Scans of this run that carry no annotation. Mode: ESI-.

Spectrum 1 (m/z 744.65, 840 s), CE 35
Mz <- c(254.79, 280.66, 282.61, 374.46, 390.38, 424.53, 430.71, 500.49, 520.44, 528.26, 564.46)
abundance <- c(360, 999, 160, 599, 100, 120, 300, 60, 80, 80, 180)

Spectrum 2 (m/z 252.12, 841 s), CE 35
Mz <- c(117.18, 164.16, 165.38, 179.72, 186.90, 205.56, 206.35, 211.44, 223.21)
abundance <- c(143, 285, 285, 928, 999, 643, 571, 571, 714)

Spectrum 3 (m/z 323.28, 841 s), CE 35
Mz <- c(142.26, 170.53, 178.23, 179.28, 190.34, 192.43, 198.36, 216.47, 218.54, 219.14, 220.27, 221.78, 222.42, 234.40, 238.40, 242.31, 254.39, 262.37, 274.42, 276.33, 282.34, 302.35, 303.29)
abundance <- c(51, 107, 250, 92, 51, 184, 362, 194, 296, 51, 66, 117, 87, 71, 321, 250, 112, 209, 51, 270, 438, 999, 168)

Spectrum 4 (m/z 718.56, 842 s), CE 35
Mz <- c(254.64, 280.80, 320.52, 352.46, 394.35, 402.46, 406.56, 422.36, 464.61, 514.44, 698.88)
abundance <- c(999, 62, 78, 62, 41, 57, 41, 72, 41, 41, 109)

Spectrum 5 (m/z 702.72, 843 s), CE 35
Mz <- c(254.54, 280.70, 338.36, 342.48, 344.72, 362.30, 375.82, 378.44, 414.24, 418.52, 430.42, 438.35, 440.44, 460.43, 463.82, 480.35, 498.56, 518.40, 536.73, 538.44, 558.49, 562.53, 582.48, 598.49, 642.60, 662.49, 682.62, 702.67)
abundance <- c(999, 337, 224, 224, 292, 224, 370, 191, 258, 258, 269, 202, 247, 191, 269, 247, 404, 247, 202, 202, 292, 202, 404, 202, 269, 393, 449, 976)

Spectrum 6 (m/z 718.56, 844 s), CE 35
Mz <- c(226.75, 254.65, 479.71, 506.48, 534.47, 658.58, 718.32)
abundance <- c(103, 999, 97, 40, 54, 49, 169)

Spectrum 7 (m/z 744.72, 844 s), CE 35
Mz <- c(252.53, 254.65, 280.45, 282.19, 308.61, 316.32, 410.65, 415.66, 420.29, 438.39, 478.45, 479.88, 505.73, 518.52, 684.58, 744.85)
abundance <- c(75, 768, 999, 75, 54, 54, 48, 82, 82, 129, 204, 211, 82, 109, 61, 61)

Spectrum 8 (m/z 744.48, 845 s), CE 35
Mz <- c(254.66, 280.51, 281.74, 282.56, 284.30, 364.53, 479.76, 484.70, 490.07, 505.79, 520.55, 522.60, 572.56, 744.21, 744.67)
abundance <- c(749, 999, 104, 364, 42, 83, 978, 62, 73, 312, 146, 156, 52, 177, 73)

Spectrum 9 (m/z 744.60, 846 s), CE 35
Mz <- c(254.55, 255.33, 280.67, 281.41, 342.39, 369.41, 464.40, 479.64, 487.87, 500.36, 505.90, 520.24, 540.24, 744.21)
abundance <- c(484, 76, 999, 129, 45, 53, 61, 197, 45, 61, 129, 106, 204, 378)

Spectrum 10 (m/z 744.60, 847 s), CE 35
Mz <- c(254.64, 280.54, 425.43, 479.81, 528.53, 744.79)
abundance <- c(371, 999, 45, 272, 76, 45)

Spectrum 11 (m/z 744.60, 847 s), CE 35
Mz <- c(254.96, 280.60, 282.87, 364.41, 380.10, 404.46, 446.31, 449.49, 479.91, 480.31, 494.76, 513.36, 520.49, 540.51, 544.39, 564.58)
abundance <- c(297, 999, 526, 175, 202, 81, 40, 40, 162, 81, 243, 108, 135, 40, 81, 121)

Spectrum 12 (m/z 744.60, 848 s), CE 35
Mz <- c(252.00, 254.66, 280.58, 282.71, 479.88, 505.82, 520.51, 560.34, 620.52, 704.69, 724.57, 744.61)
abundance <- c(128, 999, 603, 110, 231, 122, 43, 104, 49, 49, 91, 55)

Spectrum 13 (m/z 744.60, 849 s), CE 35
Mz <- c(252.94, 254.63, 280.74, 282.55, 308.29, 308.76, 368.88, 425.37, 440.45, 448.41, 479.77, 480.55, 487.83, 500.64, 505.87, 744.51)
abundance <- c(75, 723, 999, 380, 52, 60, 89, 119, 52, 52, 149, 45, 52, 157, 67, 291)

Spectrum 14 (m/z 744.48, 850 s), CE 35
Mz <- c(210.30, 254.57, 280.61, 282.61, 334.37, 428.40, 487.59)
abundance <- c(68, 762, 999, 119, 102, 102, 51)

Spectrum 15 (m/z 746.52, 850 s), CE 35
Mz <- c(254.62, 255.12, 280.55, 281.63, 282.46, 282.82, 312.40, 366.44, 378.66, 384.29, 422.23, 435.71, 470.28, 490.32, 492.48, 496.67, 502.42, 507.86, 514.56, 517.45, 540.41, 602.41, 626.62, 640.67, 646.53, 666.63, 726.66, 746.27)
abundance <- c(945, 378, 54, 117, 162, 315, 162, 63, 108, 54, 90, 126, 90, 162, 81, 108, 261, 72, 72, 126, 81, 63, 99, 207, 252, 90, 108, 999)

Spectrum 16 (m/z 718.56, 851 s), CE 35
Mz <- c(254.61, 320.78, 406.36, 434.46, 448.56, 454.37, 479.84, 534.30, 568.68, 718.20)
abundance <- c(999, 43, 55, 47, 59, 47, 130, 83, 47, 221)

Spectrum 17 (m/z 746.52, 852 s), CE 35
Mz <- c(190.68, 254.71, 256.56, 280.50, 281.61, 282.72, 337.57, 340.28, 359.99, 394.52, 416.53, 417.54, 418.32, 435.65, 444.41, 446.33, 480.77, 507.85, 526.47, 544.17, 562.48, 578.87, 606.81, 626.52, 646.54, 686.61, 727.04, 746.26)
abundance <- c(180, 917, 344, 410, 295, 524, 213, 328, 115, 229, 115, 491, 131, 279, 115, 197, 197, 540, 115, 246, 410, 115, 147, 180, 737, 262, 508, 999)

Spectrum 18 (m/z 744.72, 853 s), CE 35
Mz <- c(253.70, 254.64, 280.58, 281.81, 282.68, 308.60, 450.33, 479.33, 479.94, 574.57, 724.92, 744.32)
abundance <- c(76, 526, 999, 76, 191, 61, 53, 46, 69, 76, 114, 541)

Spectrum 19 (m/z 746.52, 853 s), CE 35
Mz <- c(254.66, 280.64, 281.50, 282.36, 308.58, 310.80, 322.41, 420.31, 424.23, 434.59, 436.11, 462.36, 468.52, 474.36, 480.68, 482.74, 502.33, 507.72, 540.34, 558.43, 666.64, 686.58, 706.47, 746.28, 746.73)
abundance <- c(999, 50, 64, 421, 57, 71, 57, 50, 57, 86, 57, 250, 71, 86, 128, 71, 143, 171, 71, 43, 71, 157, 57, 57, 464)

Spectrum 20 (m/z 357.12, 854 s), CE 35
Mz <- c(120.36, 146.28, 168.51, 182.19, 186.52, 188.35, 190.06, 204.42, 212.40, 218.26, 232.43, 248.37, 252.13, 254.29, 256.20, 266.47, 268.44, 272.50, 276.48, 288.22, 296.36, 298.19, 298.67, 316.40, 336.34, 338.56)
abundance <- c(50, 46, 55, 53, 66, 58, 58, 102, 53, 50, 191, 63, 73, 60, 49, 75, 66, 44, 141, 55, 235, 64, 55, 999, 579, 125)

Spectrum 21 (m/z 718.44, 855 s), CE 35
Mz <- c(254.52, 380.52, 474.46, 479.74, 718.31)
abundance <- c(999, 54, 43, 218, 225)

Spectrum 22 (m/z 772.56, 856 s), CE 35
Mz <- c(280.53, 282.64, 308.68, 328.36, 364.32, 393.27, 416.40, 429.33, 430.21, 433.54, 440.50, 462.35, 526.55, 546.72, 568.49)
abundance <- c(902, 394, 999, 333, 123, 53, 70, 53, 193, 105, 149, 140, 61, 53, 53)

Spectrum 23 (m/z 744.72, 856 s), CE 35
Mz <- c(254.53, 280.71, 356.75, 370.34, 462.65, 479.77, 505.77, 536.30, 580.80, 598.65, 604.56, 744.44)
abundance <- c(559, 999, 56, 143, 51, 169, 77, 46, 77, 41, 61, 190)

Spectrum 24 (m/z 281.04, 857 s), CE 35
Mz <- c(128.34, 134.55, 144.12, 152.45, 164.51, 176.48, 194.29, 196.76, 197.25, 200.31, 201.15, 204.38, 216.12, 220.55, 221.32, 224.28, 232.33, 236.34, 240.34, 260.42, 261.24, 281.13)
abundance <- c(121, 101, 148, 201, 101, 282, 127, 134, 40, 168, 40, 181, 80, 999, 188, 40, 409, 208, 503, 824, 121, 255)

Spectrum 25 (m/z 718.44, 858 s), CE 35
Mz <- c(254.54, 255.66, 356.45, 441.01, 479.69, 505.59, 718.14)
abundance <- c(999, 53, 44, 44, 247, 73, 213)

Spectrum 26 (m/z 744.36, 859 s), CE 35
Mz <- c(254.62, 280.60, 281.59, 282.57, 308.67, 479.69, 505.76, 545.92, 583.73, 620.60, 744.31)
abundance <- c(524, 999, 247, 326, 79, 247, 168, 49, 59, 49, 752)

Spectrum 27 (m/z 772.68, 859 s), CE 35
Mz <- c(280.53, 282.43, 308.66, 310.92, 336.43, 372.38, 398.58, 448.32, 458.33, 507.74, 528.24, 548.36, 632.64, 692.66, 772.31)
abundance <- c(230, 179, 999, 68, 43, 43, 51, 77, 47, 482, 90, 60, 64, 51, 320)

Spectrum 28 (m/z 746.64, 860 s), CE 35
Mz <- c(167.42, 254.67, 255.58, 282.24, 282.74, 302.65, 310.69, 338.53, 356.45, 359.88, 360.58, 364.44, 378.12, 378.50, 392.52, 400.13, 404.49, 406.37, 416.49, 435.61, 440.33, 481.80, 482.35, 507.61, 542.58, 586.68, 622.51, 726.57)
abundance <- c(71, 999, 142, 291, 220, 94, 55, 126, 47, 165, 47, 118, 47, 87, 94, 47, 47, 47, 47, 102, 47, 236, 55, 126, 71, 71, 79, 165)

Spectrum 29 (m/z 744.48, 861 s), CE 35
Mz <- c(254.44, 254.94, 280.61, 282.51, 327.15, 351.38, 369.39, 426.51, 479.73, 744.18)
abundance <- c(274, 81, 999, 333, 52, 44, 74, 111, 577, 304)

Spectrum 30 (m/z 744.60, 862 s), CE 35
Mz <- c(252.32, 254.70, 280.74, 282.48, 402.65, 452.47, 458.44, 479.75, 505.79, 744.23)
abundance <- c(120, 240, 999, 125, 46, 46, 65, 435, 83, 204)

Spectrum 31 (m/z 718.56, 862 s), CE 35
Mz <- c(254.66, 366.54, 371.47, 378.58, 426.46, 441.54, 494.56, 514.46, 536.52)
abundance <- c(999, 45, 67, 56, 56, 135, 56, 45, 45)

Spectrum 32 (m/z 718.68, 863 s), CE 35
Mz <- c(254.56, 255.70, 326.79, 362.49, 384.52, 392.52, 394.56, 398.64, 414.69, 448.59, 454.51, 474.48, 479.74, 494.34, 514.55, 534.63, 554.61, 698.64, 718.57)
abundance <- c(999, 60, 67, 56, 97, 101, 56, 89, 56, 45, 45, 101, 216, 145, 67, 175, 60, 45, 134)

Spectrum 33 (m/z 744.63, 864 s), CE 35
Mz <- c(254.63, 280.60, 282.51, 334.43, 394.43, 396.44, 448.28, 461.41, 472.33, 479.79, 505.83, 540.44, 558.69, 578.54, 604.44, 684.52, 704.72, 724.72, 744.63)
abundance <- c(776, 999, 256, 58, 91, 116, 116, 91, 149, 405, 91, 132, 66, 74, 223, 58, 41, 41, 413)

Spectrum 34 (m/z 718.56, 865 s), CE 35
Mz <- c(254.56, 372.43, 454.26, 461.70, 479.93, 698.66, 718.63)
abundance <- c(999, 47, 79, 154, 170, 87, 126)

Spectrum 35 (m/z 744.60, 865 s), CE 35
Mz <- c(254.47, 280.58, 281.83, 282.72, 308.65, 346.80, 356.29, 378.47, 432.41, 448.56, 458.64, 479.72, 500.52, 505.80, 540.74, 724.77, 744.37)
abundance <- c(999, 666, 57, 132, 63, 86, 52, 57, 103, 86, 241, 207, 92, 126, 52, 86, 477)

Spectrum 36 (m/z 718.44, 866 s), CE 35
Mz <- c(254.68, 255.36, 358.63, 473.40, 479.71, 718.22, 718.67)
abundance <- c(999, 53, 80, 53, 120, 166, 206)

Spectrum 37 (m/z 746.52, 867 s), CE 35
Mz <- c(254.52, 282.50, 324.46, 376.44, 476.43, 480.22, 482.28, 492.52, 507.96, 522.33, 542.50, 570.50, 626.78, 646.66, 746.15)
abundance <- c(999, 410, 64, 51, 154, 423, 77, 128, 628, 90, 128, 51, 64, 205, 435)

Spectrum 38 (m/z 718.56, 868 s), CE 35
Mz <- c(254.57, 300.53, 326.50, 342.48, 376.20, 394.56, 396.58, 429.48, 454.53, 464.40, 554.54, 558.43)
abundance <- c(999, 160, 148, 111, 99, 74, 49, 296, 86, 99, 49, 99)

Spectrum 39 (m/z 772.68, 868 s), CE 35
Mz <- c(254.73, 280.59, 281.67, 282.59, 308.72, 428.40, 448.56, 460.37, 480.39, 484.42, 488.37, 496.75, 504.49, 505.80, 507.93, 528.36, 548.45, 568.62, 592.56, 608.53, 668.49, 712.58, 754.92, 772.29, 772.78)
abundance <- c(264, 942, 114, 214, 999, 57, 57, 64, 43, 43, 164, 43, 114, 71, 385, 171, 50, 43, 71, 100, 50, 78, 171, 293, 86)

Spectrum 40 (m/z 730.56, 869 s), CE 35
Mz <- c(254.66, 375.11, 402.53, 444.40, 446.18, 447.60, 450.87, 465.84, 473.80, 480.52, 486.69, 491.75, 498.53, 520.86, 590.64, 610.80, 690.72, 710.64, 730.56)
abundance <- c(763, 290, 97, 86, 43, 86, 129, 193, 140, 54, 86, 999, 215, 43, 43, 161, 97, 86, 537)

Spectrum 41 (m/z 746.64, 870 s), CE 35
Mz <- c(254.62, 256.15, 278.87, 282.67, 354.38, 362.50, 378.51, 380.37, 400.94, 426.32, 428.82, 432.42, 436.61, 437.66, 460.53, 462.39, 476.44, 478.50, 502.52, 520.38, 538.47, 540.40, 546.51, 566.58)
abundance <- c(999, 125, 146, 832, 104, 104, 62, 62, 83, 416, 42, 42, 208, 83, 333, 375, 104, 42, 312, 42, 62, 104, 62, 83)

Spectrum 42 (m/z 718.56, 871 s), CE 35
Mz <- c(254.54, 358.56, 378.42, 414.38, 460.56, 479.80, 510.43, 536.54, 554.57, 574.53, 578.45, 598.47, 618.84, 638.56, 698.59, 718.17, 718.65)
abundance <- c(999, 97, 74, 46, 97, 97, 55, 106, 46, 74, 111, 51, 124, 46, 51, 235, 134)

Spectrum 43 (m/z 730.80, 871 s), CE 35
Mz <- c(254.72, 280.59, 303.60, 308.58, 362.58, 398.54, 402.70, 420.31, 430.65, 435.56, 440.64, 448.52, 454.50, 466.42, 473.83, 480.59, 486.36, 491.90, 506.47, 518.28, 522.34, 526.37, 546.54, 582.59, 586.67, 590.57, 710.75, 730.61)
abundance <- c(823, 157, 127, 170, 127, 170, 321, 115, 139, 194, 218, 127, 109, 194, 369, 200, 164, 999, 242, 182, 200, 145, 224, 133, 266, 170, 224, 811)

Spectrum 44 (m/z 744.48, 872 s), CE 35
Mz <- c(254.59, 280.52, 281.55, 282.67, 308.54, 452.42, 479.74, 495.62, 503.64, 505.79, 544.44, 600.66, 624.60, 744.20)
abundance <- c(624, 999, 74, 69, 53, 116, 270, 48, 63, 164, 42, 42, 42, 322)

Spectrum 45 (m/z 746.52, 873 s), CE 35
Mz <- c(254.56, 280.62, 281.91, 282.81, 320.21, 344.10, 370.15, 396.42, 447.41, 460.53, 472.44, 481.39, 508.07, 560.61, 686.64, 706.69, 746.32, 746.86)
abundance <- c(999, 135, 113, 473, 45, 90, 60, 90, 68, 195, 90, 165, 45, 45, 233, 60, 210, 53)

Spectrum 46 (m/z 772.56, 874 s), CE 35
Mz <- c(254.48, 280.55, 282.42, 308.56, 311.33, 340.22, 344.56, 358.56, 376.56, 378.34, 409.36, 414.39, 442.37, 474.32, 490.86, 502.20, 517.35, 528.39, 544.49)
abundance <- c(89, 553, 518, 999, 178, 89, 143, 303, 143, 89, 89, 161, 214, 89, 71, 71, 54, 321, 392)

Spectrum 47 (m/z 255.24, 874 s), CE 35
Mz <- c(122.32, 128.23, 142.34, 143.06, 150.26, 166.44, 170.31, 174.34, 178.35, 186.50, 190.72, 194.26, 196.44, 198.15, 206.45, 210.26, 214.34, 215.16, 234.46, 239.21, 255.25)
abundance <- c(271, 148, 123, 62, 333, 148, 999, 136, 296, 505, 62, 345, 99, 148, 74, 49, 456, 407, 469, 74, 173)

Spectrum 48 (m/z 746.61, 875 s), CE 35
Mz <- c(254.63, 256.62, 280.55, 281.24, 282.75, 324.54, 374.28, 377.42, 406.50, 408.53, 416.42, 434.30, 435.71, 447.26, 454.37, 456.72, 482.40, 489.94, 502.57, 507.80, 520.33, 542.64, 562.56, 582.37, 602.76, 606.60, 706.58, 746.35)
abundance <- c(999, 59, 98, 64, 539, 117, 44, 49, 78, 88, 49, 127, 142, 78, 44, 176, 137, 59, 78, 279, 98, 59, 113, 103, 132, 44, 59, 490)

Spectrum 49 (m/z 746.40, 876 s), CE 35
Mz <- c(254.64, 255.22, 282.63, 308.61, 326.71, 340.51, 366.31, 375.60, 403.63, 412.20, 435.78, 444.36, 480.42, 493.73, 507.74, 637.64, 646.66, 666.50, 726.67, 746.31)
abundance <- c(999, 233, 103, 65, 177, 93, 84, 168, 56, 112, 112, 112, 84, 56, 467, 131, 149, 93, 75, 924)

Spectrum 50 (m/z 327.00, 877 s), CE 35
Mz <- c(146.16, 178.42, 180.60, 182.28, 198.48, 202.22, 213.96, 216.09, 218.25, 222.34, 226.32, 230.33, 236.63, 242.36, 254.30, 258.40, 262.54, 266.47, 280.62, 286.32, 306.47, 307.25, 311.57, 327.37)
abundance <- c(49, 82, 90, 145, 131, 90, 90, 60, 140, 186, 79, 71, 79, 684, 47, 96, 77, 337, 120, 296, 999, 112, 49, 93)

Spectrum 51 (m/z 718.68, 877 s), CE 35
Mz <- c(254.52, 344.21, 346.56, 358.29, 380.52, 386.30, 390.44, 398.30, 404.53, 428.28, 434.42, 438.48, 452.35, 468.57, 474.59, 479.76, 510.53, 532.35, 534.47, 552.36, 558.62, 598.80, 618.58, 632.73, 638.55, 678.64, 718.71)
abundance <- c(999, 42, 42, 52, 147, 94, 49, 59, 45, 84, 52, 42, 63, 94, 49, 94, 66, 63, 147, 52, 56, 157, 70, 42, 77, 80, 217)

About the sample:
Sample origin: Mus musculus
MS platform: ABI Sciex 5500 QTrap
Study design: Lipidomics of mouse embryonic lenses at E18.5 comparing Gpx4 knockout with wild type to test how GPX4 loss affects phospholipids and oxidized phospholipids. Four pooled lens samples per genotype were each acquired with three scan types.
Material: embryonic eye lens
Method: EMS with IDA, negative mode, C18
Genotype: Gpx4 knockout
Time: embryonic day 18.5
This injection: chromatography: Reversed phase; Thermo Accucore C18 (100 x 4.6mm, 2um)
Study: Deficiency in glutathione peroxidase 4 (GPX4) results in abnormal lens development and newborn cataract
